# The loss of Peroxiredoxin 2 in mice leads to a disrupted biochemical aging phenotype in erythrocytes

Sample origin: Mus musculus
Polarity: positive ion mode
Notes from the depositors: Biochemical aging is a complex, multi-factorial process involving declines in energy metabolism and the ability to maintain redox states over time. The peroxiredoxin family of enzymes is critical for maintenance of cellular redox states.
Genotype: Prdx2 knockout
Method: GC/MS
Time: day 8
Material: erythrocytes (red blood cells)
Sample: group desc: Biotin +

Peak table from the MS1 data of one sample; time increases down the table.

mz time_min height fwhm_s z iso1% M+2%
429.7 17.66 7.7e4 2 - - -
131.4 17.66 6.1e4 2 - - -
280.2 17.66 1.4e5 2 - - -
280.6 17.67 2.2e5 2 - - -
95.6 17.67 1.2e5 1 - - -
194.2 17.67 6.1e4 2 - - -
130.7 17.67 7.8e4 1 - - -
204.1 17.68 7.7e4 1 - - -
55.2 17.68 6.2e4 8 - - -
71.2 17.69 6.4e4 3 - - -
343.1 17.70 1.2e5 9 - - -
221.4 17.70 1.1e5 2 - - -
279.1 17.70 7.0e4 3 - - -
328.0 17.70 7.1e4 2 - - -
179.1 17.71 6.6e4 2 - - -
96.6 17.71 7.8e4 2 - - -
249.1 17.72 9.6e4 3 - - -
416.0 17.72 6.0e4 1 - - -
354.6 17.72 7.0e4 2 - - -
252.1 17.72 6.0e4 1 - - -
197.1 17.73 6.7e4 1 - - -
97.2 17.73 7.0e4 1 - - -
190.2 17.74 1.1e5 6 - - -
222.8 17.74 8.3e4 3 1 23 -
401.2 17.74 6.8e4 1 - - -
356.1 17.74 1.1e5 2 - - -
132.4 17.74 7.9e4 2 - - -
88.9 17.74 6.5e4 2 - - -
149.1 17.75 1.1e5 5 1 15 -
325.3 17.75 6.6e4 3 - - -
221.1 17.75 1.6e5 4 - - -
219.2 17.75 6.4e4 4 - - -
284.2 17.75 6.2e4 1 1 30 -
354.8 17.75 9.3e4 1 - - -
324.7 17.75 6.5e4 2 - - -
268.2 17.76 6.8e4 5 - - -
239.1 17.76 6.6e4 1 - - -
192.7 17.76 1.5e5 2 - - -
415.1 17.76 9.5e4 3 - - -
238.8 17.76 5.9e4 2 - - -
